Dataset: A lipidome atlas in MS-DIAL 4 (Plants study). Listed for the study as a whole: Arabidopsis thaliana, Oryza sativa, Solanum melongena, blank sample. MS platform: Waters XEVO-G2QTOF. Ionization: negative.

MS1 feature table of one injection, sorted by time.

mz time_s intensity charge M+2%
563.5818 474 2.7e2 - -
187.9436 474 5.4e2 - -
197.8085 474 4.9e2 - -
536.5499 474 4.6e2 - -
669.4593 474 4.0e2 - -
224.9007 474 2.8e2 - -
257.8193 475 4.6e2 - -
148.0549 475 3.0e2 - -
226.9030 475 2.3e2 - -
106.0406 475 5.4e2 - -
195.8119 475 3.5e2 - -
144.8794 476 3.6e2 - -
951.5026 476 2.8e2 - -
747.6119 476 5.4e2 - -
124.0529 476 5.3e2 - -
219.8455 476 4.5e2 - -
146.9678 476 3.5e2 - -
110.0370 476 3.1e2 - -
640.5773 479 4.8e2 - -
377.2755 479 2.5e2 - -
938.5532 479 2.4e2 - -
693.4479 479 2.3e2 - -
136.0512 480 4.5e2 - -
123.0568 480 3.1e2 - -
197.8113 480 3.3e2 - -
231.9362 480 2.9e2 - -
1043.8147 480 5.9e2 1 -
693.4639 480 2.5e2 - -
199.8035 480 2.5e2 - -
137.0112 480 2.4e2 - -
750.6215 481 5.0e2 - -
322.7156 481 2.9e2 - -
144.9192 481 2.7e2 - -
137.0347 481 2.9e2 - -
201.9565 481 2.7e2 - -
937.5402 481 4.9e2 - -
124.0506 481 4.8e2 - -
669.4454 481 3.3e2 - -
156.8920 481 2.2e2 - -
110.0339 482 4.1e2 - -
245.9486 482 3.3e2 - -
121.0386 482 2.4e2 - -
231.9321 482 5.9e2 - -
195.8071 482 3.4e2 - -
197.8060 482 2.8e2 - -
107.0210 482 2.6e2 - -
148.0520 482 2.5e2 - -
255.8214 482 4.9e2 - -
134.0362 483 3.5e2 - -
693.4538 483 2.8e2 - -
320.7167 483 2.4e2 - -
695.4682 483 4.5e2 - -
150.0675 483 4.4e2 - -
221.8444 483 2.4e2 - -
120.0570 483 2.4e2 - -
160.8937 483 3.6e2 - -
127.0541 484 4.7e2 - -
972.7945 484 4.3e2 - -
219.8449 484 4.2e2 - -
142.8828 484 3.9e2 - -
159.9805 484 3.5e2 - -
197.8069 484 3.6e2 - -
146.9653 484 3.0e2 - -
971.7935 484 6.6e2 - -
189.8654 484 3.4e2 - -
137.0083 484 2.6e2 - -
124.0516 485 5.8e2 - -
144.8802 485 4.7e2 - -
249.9775 485 2.5e2 - -
120.0606 485 2.3e2 - -
110.0273 485 3.6e2 - -
693.4407 485 3.1e2 - -
102.9330 485 3.0e2 - -
199.8055 485 2.3e2 - -
231.9343 486 4.2e2 - -
123.0194 486 2.6e2 - -
255.8251 486 3.6e2 - -
150.0640 486 2.5e2 - -
134.0369 486 2.5e2 - -
322.7161 486 2.3e2 - -
197.8115 487 4.2e2 - -
485.2873 487 2.6e2 - -
695.4701 487 3.4e2 1 -
124.0557 487 3.3e2 - -
195.8128 487 2.6e2 - -
257.8199 487 3.5e2 - -
159.9769 487 5.0e2 - -
680.6113 487 3.0e2 - -
671.4814 487 2.9e2 - -
134.8898 488 2.5e2 - -
576.5802 488 2.3e2 - -
101.9379 488 4.6e2 - -
679.6092 488 4.6e2 - -
142.8836 488 3.1e2 - -
226.9023 488 3.1e2 - -
693.4459 488 4.4e2 - -
144.9253 488 3.5e2 - -
695.4608 488 2.3e2 - -
124.0518 489 4.6e2 - -
937.5427 489 4.1e2 - -
938.5309 489 3.7e2 - -
951.5272 489 2.7e2 - -
575.5812 489 5.3e2 - -
101.9331 489 4.0e2 - -
195.8087 489 3.4e2 - -
485.2855 490 3.3e2 - -
671.4813 490 2.8e2 - -
116.9288 490 2.4e2 - -
200.8579 490 2.3e2 - -
106.0397 490 4.2e2 - -
148.0511 491 3.6e2 - -
669.4615 491 2.7e2 - -
691.4345 491 2.4e2 - -
164.8971 491 2.2e2 - -
575.5722 491 3.3e2 - -
150.0700 491 2.5e2 - -
697.4770 491 2.5e2 - -
146.9673 491 3.7e2 - -
150.0653 491 3.2e2 - -
679.6091 491 2.7e2 - -
485.2802 491 2.5e2 - -
243.9541 492 2.2e2 - -
136.0509 492 2.8e2 - -
137.0085 492 2.8e2 - -
187.9393 492 3.7e2 - -
197.8084 492 3.6e2 - -
320.7137 492 2.3e2 - -
195.8116 493 4.7e2 - -
224.9013 493 3.2e2 - -
138.0657 493 2.8e2 - -
158.8951 493 2.7e2 - -
137.0395 493 3.1e2 - -
122.0376 493 2.6e2 - -
201.9563 493 2.4e2 - -
231.9317 493 3.8e2 - -
221.8448 493 3.4e2 - -
322.7153 493 2.7e2 - -
671.4680 494 3.4e2 - -
148.0493 494 2.6e2 - -
124.0482 494 5.0e2 - -
136.0546 494 3.7e2 - -
144.8812 494 5.0e2 - -
125.0358 494 4.0e2 - -
120.0550 494 2.4e2 - -
110.0428 495 3.6e2 - -
221.8399 495 2.3e2 - -
112.9996 495 3.7e2 - -
127.0520 495 2.4e2 - -
201.9569 495 3.8e2 - -
255.8211 496 3.5e2 - -
226.8963 496 3.4e2 - -
156.9819 496 3.4e2 - -
162.8959 496 3.0e2 - -
240.8682 496 2.5e2 - -
148.0528 496 2.4e2 - -
124.0553 496 3.2e2 - -
122.0337 496 2.6e2 - -
146.8801 496 2.2e2 - -
245.9474 497 4.2e2 - -
160.8918 497 2.3e2 - -
720.6374 497 2.3e2 - -
226.9018 497 2.2e2 - -
719.6451 497 5.0e2 - -
106.0423 497 4.5e2 - -
123.0560 497 3.8e2 - -
112.9985 498 2.5e2 - -
197.8094 498 3.8e2 - -
110.0378 498 3.1e2 - -
938.5269 499 4.1e2 - -
150.0646 499 2.6e2 - -
257.8187 499 4.0e2 - -
187.9427 499 3.8e2 - -
195.8099 499 3.1e2 - -
669.4453 499 3.4e2 - -
693.4538 499 3.4e2 - -
139.0516 499 2.5e2 - -
124.0522 500 5.3e2 - -
201.9546 500 2.8e2 - -
137.0343 500 2.7e2 - -
320.7139 500 2.3e2 - -
106.0395 500 4.0e2 - -
162.8949 500 2.4e2 - -
695.4708 500 2.3e2 - -
671.4769 500 4.0e2 - -
101.9309 500 3.9e2 - -
694.6290 500 3.7e2 - -
148.0510 500 2.7e2 - -
134.0319 500 2.3e2 - -
120.0554 500 2.2e2 - -
106.0424 501 2.7e2 - -
158.8915 501 2.9e2 - -
136.0498 501 2.6e2 - -
110.0362 501 2.8e2 - -
951.5157 501 2.2e2 - -
136.0548 502 4.0e2 - -
320.7238 502 3.7e2 - -
137.0082 502 2.8e2 - -
108.0555 502 2.4e2 - -
589.5916 502 6.1e2 - -
693.6224 502 6.7e2 - -
